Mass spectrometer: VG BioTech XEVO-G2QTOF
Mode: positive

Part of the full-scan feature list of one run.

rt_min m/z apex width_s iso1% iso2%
5.52 1185.444 9.4e2 1 - -
5.52 299.165 1.3e3 2 23 -
5.52 765.371 8.8e2 4 - -
5.52 151.075 7.7e2 7 - -
5.52 469.256 6.6e2 1 - -
5.52 586.222 8.4e2 1 - -
5.52 1031.502 5.1e2 1 - -
5.52 1086.518 8.0e2 2 - -
5.52 1192.955 8.0e2 1 60 -
5.52 1193.485 6.0e2 1 - -
5.52 1023.540 5.6e2 4 - -
5.52 450.236 1.1e3 3 - -
5.52 1167.439 9.8e2 3 37 -
5.52 1161.978 7.4e2 3 - -
5.52 567.215 6.8e2 1 - -
5.52 1152.960 6.4e2 1 - -
5.52 1462.095 4.6e2 1 137 -
5.53 1205.476 1.1e3 1 - -
5.53 1087.491 9.0e2 4 31 -
5.53 175.147 6.0e2 4 - -
5.53 1192.449 7.2e2 4 - -
5.53 1068.491 5.2e2 2 71 -
5.53 765.384 5.0e2 2 - -
5.53 526.292 4.9e2 1 - -
5.53 398.133 5.5e2 1 - -
5.53 505.284 5.5e2 1 - -
5.53 407.259 5.1e2 1 - -
5.53 1166.441 1.5e3 4 - -
5.53 317.175 1.3e3 3 - -
5.53 526.272 9.2e2 1 - -
5.53 1193.456 8.9e2 3 - -
5.54 299.166 1.3e3 2 - -
5.54 1105.483 1.1e3 1 - -
5.54 1067.481 9.3e2 2 - -
5.54 269.227 6.4e2 4 - -
5.54 1185.445 9.7e2 2 - -
5.54 1493.582 6.9e2 0 33 -
5.54 1161.474 6.3e2 2 - -
5.54 1162.495 6.1e2 1 - -
5.54 639.194 5.1e2 2 49 -
5.54 505.274 9.2e2 2 - -
5.54 1068.471 6.3e2 2 - -
5.54 285.220 5.6e2 2 - -
5.54 1453.097 5.0e2 2 111 -
5.54 524.267 1.0e3 1 - -
5.54 586.226 7.8e2 2 - -
5.54 1202.948 7.1e2 2 - -
5.54 1152.975 7.0e2 3 90 -
5.54 1167.469 4.7e2 1 - -
5.54 574.289 8.7e2 1 - -
5.55 439.289 8.6e2 2 - -
5.55 1067.447 5.0e2 2 - -
5.55 1005.520 4.9e2 1 - -
5.55 450.235 1.0e3 3 - -
5.55 1185.461 8.5e2 2 - -
5.55 553.306 5.3e2 2 - -
5.55 1454.079 4.9e2 3 - -
5.55 1493.066 5.5e2 3 - -
5.55 1201.956 1.1e3 4 - -
5.55 1205.485 5.7e2 2 - -
5.55 529.181 5.6e2 1 - -
5.55 1153.483 5.0e2 2 - -
5.56 95.086 4.7e2 3 - -
5.56 1104.495 1.5e3 1 62 -
5.56 586.215 6.8e2 1 - -
5.56 1192.947 9.2e2 2 - -
5.56 450.242 7.7e2 1 - -
5.56 487.264 7.7e2 1 - -
5.56 618.256 6.3e2 1 - -
5.56 171.091 6.2e2 3 - -
5.56 529.191 6.1e2 2 - -
5.56 1105.513 5.8e2 1 - -
5.57 526.274 1.3e3 2 - -
5.57 1067.467 7.9e2 1 - -
5.57 586.238 6.5e2 1 - -
5.57 299.162 9.3e2 2 - -
5.57 1192.958 6.0e2 2 - -
5.57 469.254 5.1e2 2 - -
5.57 505.275 9.1e2 1 - -
5.57 1201.970 5.5e2 1 - -
5.58 526.267 1.3e3 0 - -
5.58 1104.476 1.0e3 1 - -
5.58 431.217 8.6e2 2 - -
5.58 548.212 7.9e2 1 - -
5.58 301.217 8.4e2 3 23 -
5.58 618.247 5.2e2 1 - -
5.58 639.187 4.8e2 2 - -
5.59 586.232 5.3e2 1 - -
5.59 259.206 1.3e3 6 19 -
5.59 1123.498 1.1e3 1 - -
5.59 1085.502 4.9e2 1 - -
5.59 1085.454 4.8e2 1 61 -
5.60 566.214 8.9e2 1 50 -
5.60 469.255 6.3e2 2 26 -
5.60 487.265 5.7e2 1 - -
5.60 450.243 4.7e2 1 - -
5.60 301.217 1.0e3 3 19 -
5.60 639.194 6.3e2 1 - -
5.60 1183.435 5.4e2 1 - -
5.60 586.224 5.4e2 1 - -
5.60 431.224 5.7e2 1 - -
5.60 339.104 5.0e2 1 - -
5.60 317.170 4.7e2 1 - -
5.61 177.055 1.2e3 3 - -
5.61 287.237 6.6e2 3 - -
5.61 709.309 9.1e2 2 - -
5.61 299.165 5.5e2 1 - -
5.61 548.257 4.9e2 3 - -
5.61 1204.476 6.7e2 1 - -
5.62 305.248 8.0e2 2 - -
5.62 547.257 1.4e3 4 - -
5.62 585.213 9.0e2 1 - -
5.62 339.109 6.2e2 1 - -
5.62 709.299 5.8e2 1 56 -
5.62 1203.487 9.7e2 1 - -
5.63 574.289 9.9e2 1 46 -
5.63 1202.434 9.4e2 1 - -
5.63 486.267 7.6e2 1 - -
5.63 592.304 4.8e2 1 - -
5.63 574.280 9.5e2 3 - -
5.63 486.260 7.3e2 1 - -
5.63 597.249 4.8e2 2 - -
5.64 175.148 5.5e2 2 - -
5.64 551.233 1.0e3 4 33 -
5.64 574.301 4.8e2 1 - -
5.64 305.253 4.7e2 1 - -
5.64 483.306 7.9e2 2 44 -
5.65 596.242 1.0e3 3 - -
5.65 467.242 6.3e2 1 - -
5.65 203.180 9.0e2 3 - -
5.65 215.179 4.7e2 2 - -
5.65 594.244 9.1e2 3 - -
5.65 183.137 4.9e2 1 - -
5.65 255.211 6.3e2 2 - -
5.66 435.253 7.2e2 1 - -
5.66 424.291 5.4e2 1 - -
5.66 471.274 5.1e2 2 - -
5.66 405.278 1.3e3 3 - -
5.66 287.238 7.1e2 3 - -
5.66 187.062 7.0e2 1 - -
5.66 391.125 6.3e2 3 29 -
5.66 233.191 4.6e2 3 - -
5.66 483.312 1.2e3 3 - -
5.67 439.283 5.9e2 4 - -
5.67 269.228 5.6e2 2 - -
5.67 576.300 6.5e2 2 - -
5.67 595.318 6.4e2 1 - -
5.67 406.205 4.7e2 1 - -
5.67 594.327 5.0e2 1 - -
5.67 594.310 1.3e3 2 - -
5.67 205.071 1.2e3 5 - -
5.67 721.339 1.1e3 2 - -
5.67 435.251 1.0e3 3 - -
5.67 365.145 5.5e2 2 - -
5.68 1235.576 1.2e3 3 - -
5.68 534.227 1.2e3 1 - -
5.68 261.222 6.8e2 2 - -
5.68 1073.524 5.7e2 2 75 -
5.68 187.060 8.8e2 2 - -
5.68 444.314 6.6e2 1 - -
5.68 466.265 6.4e2 3 - -
5.68 594.241 5.7e2 1 - -
5.68 526.279 5.4e2 2 - -
5.68 259.206 6.8e2 2 - -
5.68 99.080 6.0e2 4 - -
5.68 409.133 5.4e2 2 - -
5.68 407.257 5.3e2 4 - -
5.68 269.224 5.2e2 2 - -
5.68 721.345 6.2e2 1 - -
5.68 426.317 5.7e2 1 - -
5.69 467.320 6.1e2 1 31 -
5.69 293.212 5.3e2 2 - -
5.69 173.153 7.6e2 3 18 -
5.69 1235.555 6.4e2 1 114 -
5.69 426.308 6.3e2 2 - -
5.69 467.312 5.3e2 2 35 -
5.69 407.262 7.4e2 2 - -
5.69 438.231 4.9e2 1 27 -
5.69 444.323 6.5e2 1 - -
5.70 459.164 7.9e2 2 - -
5.70 408.295 5.3e2 2 - -
5.70 541.276 6.3e2 1 - -
5.70 520.297 5.8e2 1 - -
5.70 406.277 5.5e2 1 - -
5.70 524.269 7.9e2 1 - -
5.71 548.324 1.4e3 3 - -
5.71 708.384 1.5e3 1 - -
5.71 444.316 7.1e2 3 - -
5.71 449.233 5.6e2 1 - -
5.71 467.248 5.7e2 1 - -
5.71 453.269 7.4e2 0 - -
5.71 535.230 6.7e2 3 - -
5.71 259.205 6.7e2 2 - -
5.71 520.293 6.3e2 3 - -
5.71 290.085 5.0e2 2 - -
5.71 549.335 4.7e2 1 - -
5.72 653.332 1.3e3 3 35 -
5.72 672.346 1.1e3 3 41 -
5.72 127.039 9.1e2 7 - -
5.72 1269.652 8.5e2 1 61 -
